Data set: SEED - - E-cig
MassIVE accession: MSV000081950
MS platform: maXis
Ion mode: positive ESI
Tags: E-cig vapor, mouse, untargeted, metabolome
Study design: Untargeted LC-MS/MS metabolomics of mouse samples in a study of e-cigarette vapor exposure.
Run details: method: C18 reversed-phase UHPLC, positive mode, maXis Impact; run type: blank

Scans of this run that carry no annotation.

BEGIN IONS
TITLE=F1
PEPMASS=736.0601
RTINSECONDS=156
115.035 15
131.000 21
149.010 10
167.022 4
377.013 19
378.032 3
602.019 6
622.029 46
623.034 10
624.008 3
644.011 100
645.013 17
646.012 4
END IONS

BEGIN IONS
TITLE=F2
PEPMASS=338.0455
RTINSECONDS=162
130.999 100
132.003 4
149.011 62
151.007 93
152.009 5
167.023 12
169.017 34
244.995 14
263.005 13
END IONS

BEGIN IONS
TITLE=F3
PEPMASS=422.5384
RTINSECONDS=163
58.963 8
98.974 8
112.988 9
116.983 6
131.000 100
132.003 4
149.010 48
167.021 13
377.013 6
393.969 8
413.976 6
415.977 6
END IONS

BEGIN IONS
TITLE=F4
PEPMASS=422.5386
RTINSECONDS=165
58.960 6
98.973 13
112.989 17
131.000 100
132.003 4
149.010 57
151.006 4
167.023 10
169.023 4
274.930 4
307.996 4
331.955 4
333.946 4
351.961 4
373.961 4
393.967 8
415.971 11
END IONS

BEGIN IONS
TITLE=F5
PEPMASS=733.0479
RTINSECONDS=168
115.035 8
131.000 18
149.011 19
167.020 6
377.014 28
602.022 4
622.029 69
623.031 9
644.010 100
645.023 10
END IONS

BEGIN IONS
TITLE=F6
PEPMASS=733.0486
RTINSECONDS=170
115.032 10
131.000 25
132.001 5
149.012 21
167.023 7
377.013 35
386.019 4
602.026 8
603.027 4
622.028 87
623.033 14
641.003 5
644.013 100
645.016 11
END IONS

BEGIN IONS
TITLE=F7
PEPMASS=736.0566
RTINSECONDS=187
115.034 13
131.000 27
149.012 18
167.022 4
377.017 31
397.026 4
602.031 9
622.028 59
623.030 12
644.010 100
645.018 14
END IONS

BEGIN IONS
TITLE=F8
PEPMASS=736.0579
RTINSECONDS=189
115.034 5
131.000 20
149.011 11
167.021 4
377.016 17
602.022 8
622.029 46
623.036 8
624.032 3
641.001 4
644.010 100
645.014 12
646.014 4
END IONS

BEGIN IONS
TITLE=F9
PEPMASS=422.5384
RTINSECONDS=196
56.966 5
58.960 5
98.974 6
112.990 11
131.000 100
132.004 4
149.011 44
151.007 4
167.021 7
169.016 4
247.929 4
269.933 4
289.942 5
297.986 3
308.992 4
331.951 7
393.976 6
413.976 6
END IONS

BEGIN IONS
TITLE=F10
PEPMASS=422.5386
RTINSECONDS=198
82.979 5
98.975 6
112.991 9
116.986 4
120.975 4
131.000 100
132.006 4
149.011 43
167.019 9
229.919 4
243.938 3
287.949 4
307.991 3
331.953 4
333.945 4
351.959 6
371.971 4
373.964 4
393.972 8
413.980 8
415.974 5
END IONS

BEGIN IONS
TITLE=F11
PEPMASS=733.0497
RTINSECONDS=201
115.034 15
131.001 34
149.011 16
167.019 6
377.018 42
397.023 5
602.028 7
622.027 73
623.031 12
640.989 4
644.011 100
645.014 8
END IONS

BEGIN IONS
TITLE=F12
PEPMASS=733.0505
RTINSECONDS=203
115.036 15
131.000 30
149.009 15
167.020 8
377.016 23
378.016 5
386.023 4
602.022 7
622.031 74
623.027 14
644.010 100
645.021 11
END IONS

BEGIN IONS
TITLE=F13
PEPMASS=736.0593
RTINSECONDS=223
115.035 14
131.001 23
149.009 22
377.014 21
602.021 6
622.027 66
623.030 7
644.011 100
645.016 19
END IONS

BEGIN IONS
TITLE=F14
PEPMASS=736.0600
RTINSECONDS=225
115.036 11
131.000 25
149.012 19
377.016 23
602.021 7
622.031 57
623.031 5
644.012 100
645.016 15
END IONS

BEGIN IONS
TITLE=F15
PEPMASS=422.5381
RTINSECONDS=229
56.967 4
58.961 3
98.975 10
100.991 4
112.989 15
131.000 100
134.994 3
149.011 67
167.020 9
247.933 4
254.921 3
274.931 4
285.947 4
289.941 4
290.927 4
292.921 3
331.954 9
351.965 4
373.966 4
377.020 7
393.969 15
395.970 4
413.972 7
END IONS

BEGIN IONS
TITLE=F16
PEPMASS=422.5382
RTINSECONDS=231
58.961 7
82.979 5
98.974 9
112.990 24
131.000 100
132.005 5
149.011 60
167.022 15
331.954 6
333.060 19
393.969 9
413.979 8
415.969 7
END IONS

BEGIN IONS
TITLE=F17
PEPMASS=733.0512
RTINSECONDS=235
115.034 17
131.001 32
149.009 21
167.021 4
377.017 28
386.022 4
602.028 11
622.032 58
623.033 12
644.011 100
645.008 8
END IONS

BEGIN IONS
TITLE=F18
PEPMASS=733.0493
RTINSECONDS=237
115.037 13
131.000 43
149.011 26
167.021 9
377.016 32
602.027 14
622.029 94
623.031 23
644.012 100
645.013 7
END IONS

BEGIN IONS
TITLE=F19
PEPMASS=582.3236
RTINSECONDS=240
149.012 5
579.820 4
582.323 100
END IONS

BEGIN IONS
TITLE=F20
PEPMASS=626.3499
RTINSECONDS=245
289.946 1
311.945 2
331.952 1
352.962 1
353.959 1
354.955 1
393.973 1
394.980 1
414.975 1
415.973 2
455.985 1
456.987 2
457.982 1
476.993 2
477.990 2
478.990 4
540.004 4
541.009 13
542.011 3
558.012 2
559.022 3
560.022 1
622.026 6
623.032 100
624.033 30
626.349 6
END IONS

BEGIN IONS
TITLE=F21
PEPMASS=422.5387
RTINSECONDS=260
58.962 7
98.975 5
100.987 4
112.990 9
131.000 100
132.003 4
134.998 5
149.011 56
167.020 14
223.048 5
269.936 5
289.940 5
290.922 4
318.000 4
328.994 4
329.960 4
351.958 4
393.974 6
415.969 6
END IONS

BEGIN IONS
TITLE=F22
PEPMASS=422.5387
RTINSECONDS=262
58.960 7
98.974 10
100.988 9
112.990 15
131.000 100
132.004 9
149.010 83
151.012 5
167.020 11
246.916 4
247.929 5
287.945 8
289.939 5
331.952 10
333.950 5
353.957 5
373.967 4
393.972 13
413.974 9
414.977 5
415.973 9
END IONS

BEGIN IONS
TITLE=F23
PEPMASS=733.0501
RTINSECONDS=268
115.035 10
131.001 25
149.011 14
377.016 18
602.026 4
622.027 64
623.036 11
644.010 100
645.032 5
END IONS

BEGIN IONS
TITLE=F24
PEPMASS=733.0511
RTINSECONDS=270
115.036 14
130.998 26
149.011 20
167.017 6
377.016 23
602.017 8
622.030 55
623.034 11
644.013 100
645.019 6
END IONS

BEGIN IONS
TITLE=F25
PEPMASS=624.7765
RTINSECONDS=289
331.953 1
393.970 2
413.976 1
415.972 2
455.986 2
475.993 2
477.990 4
540.005 10
541.010 1
558.016 4
622.029 100
623.032 17
END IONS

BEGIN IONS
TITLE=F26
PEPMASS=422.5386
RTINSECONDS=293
58.961 6
98.973 13
112.989 21
131.001 100
132.003 6
149.010 64
150.011 5
167.022 10
245.930 5
290.928 5
309.955 5
331.947 5
351.959 4
373.962 4
393.967 10
413.972 12
END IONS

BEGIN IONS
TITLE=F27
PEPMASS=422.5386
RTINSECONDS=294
98.974 8
100.992 4
112.991 9
131.000 100
149.011 65
167.020 15
223.048 4
289.943 5
329.961 4
331.956 7
351.961 5
373.964 5
393.970 13
413.976 10
415.975 5
END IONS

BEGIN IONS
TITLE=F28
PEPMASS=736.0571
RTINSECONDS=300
115.034 5
130.999 16
149.009 7
377.016 9
602.030 4
622.029 35
623.037 4
644.010 100
645.015 17
END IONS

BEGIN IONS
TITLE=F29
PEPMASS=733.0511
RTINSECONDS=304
115.034 16
131.000 29
149.011 10
377.015 19
602.023 6
622.030 64
623.037 9
644.013 100
645.026 9
END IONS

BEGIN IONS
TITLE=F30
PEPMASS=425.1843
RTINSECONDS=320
100.990 9
112.989 22
131.000 100
132.993 5
149.010 62
167.022 17
285.951 5
289.944 5
295.088 7
313.100 9
321.134 14
329.949 6
331.953 8
333.135 4
339.145 6
351.144 9
369.121 6
393.970 16
413.989 6
415.970 11
END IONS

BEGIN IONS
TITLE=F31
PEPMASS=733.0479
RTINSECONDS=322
115.035 11
131.000 32
149.009 16
151.005 8
184.071 7
377.014 29
602.033 7
622.026 64
623.030 8
644.011 100
645.013 14
END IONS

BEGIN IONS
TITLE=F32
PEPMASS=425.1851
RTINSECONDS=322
98.974 11
112.988 12
131.000 100
149.010 69
151.002 6
153.005 4
167.022 7
247.932 8
274.931 5
328.996 5
331.954 8
351.962 7
393.973 13
395.962 6
413.977 7
415.976 7
END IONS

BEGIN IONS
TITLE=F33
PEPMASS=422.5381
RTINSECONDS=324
98.972 7
112.990 10
131.001 100
149.011 63
167.020 8
247.931 7
289.944 7
290.925 5
327.996 5
351.949 5
393.966 12
415.979 6
END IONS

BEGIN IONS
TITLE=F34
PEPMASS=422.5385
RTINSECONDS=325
56.966 5
98.976 6
112.989 9
119.001 5
131.001 100
132.005 5
149.011 58
151.007 5
167.024 12
307.993 5
309.944 4
320.000 5
331.954 9
333.949 5
393.969 5
395.968 4
413.969 6
END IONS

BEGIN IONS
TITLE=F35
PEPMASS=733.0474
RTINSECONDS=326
115.034 13
130.999 35
149.011 13
151.007 14
167.025 6
184.071 8
377.017 33
602.023 9
622.031 33
623.012 8
644.009 100
645.010 14
END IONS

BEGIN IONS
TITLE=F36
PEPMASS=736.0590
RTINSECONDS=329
115.036 12
130.999 21
149.012 26
151.007 12
169.017 5
184.074 9
377.020 12
602.027 5
622.030 56
623.038 6
644.011 100
645.012 15
END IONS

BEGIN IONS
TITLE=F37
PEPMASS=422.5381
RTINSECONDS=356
86.973 5
98.974 7
112.991 11
131.000 100
134.993 7
149.011 46
150.015 5
167.023 10
287.946 6
329.962 6
331.954 8
373.963 6
393.969 7
END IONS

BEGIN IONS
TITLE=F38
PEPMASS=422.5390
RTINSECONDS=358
56.967 6
98.975 12
112.989 23
131.000 100
134.993 7
149.010 59
150.014 5
151.013 5
167.023 13
287.947 8
289.941 6
290.929 5
291.936 5
308.997 6
373.965 7
377.021 6
393.970 14
413.971 11
415.971 6
END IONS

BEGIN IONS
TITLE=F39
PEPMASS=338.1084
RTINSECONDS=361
131.001 100
132.006 6
149.010 54
150.014 5
151.007 69
167.022 14
169.018 29
244.993 14
263.007 14
END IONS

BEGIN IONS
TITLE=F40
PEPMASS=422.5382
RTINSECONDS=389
98.974 13
112.989 13
131.000 100
149.011 34
167.022 11
291.936 6
331.952 10
393.966 16
413.976 10
415.970 11
END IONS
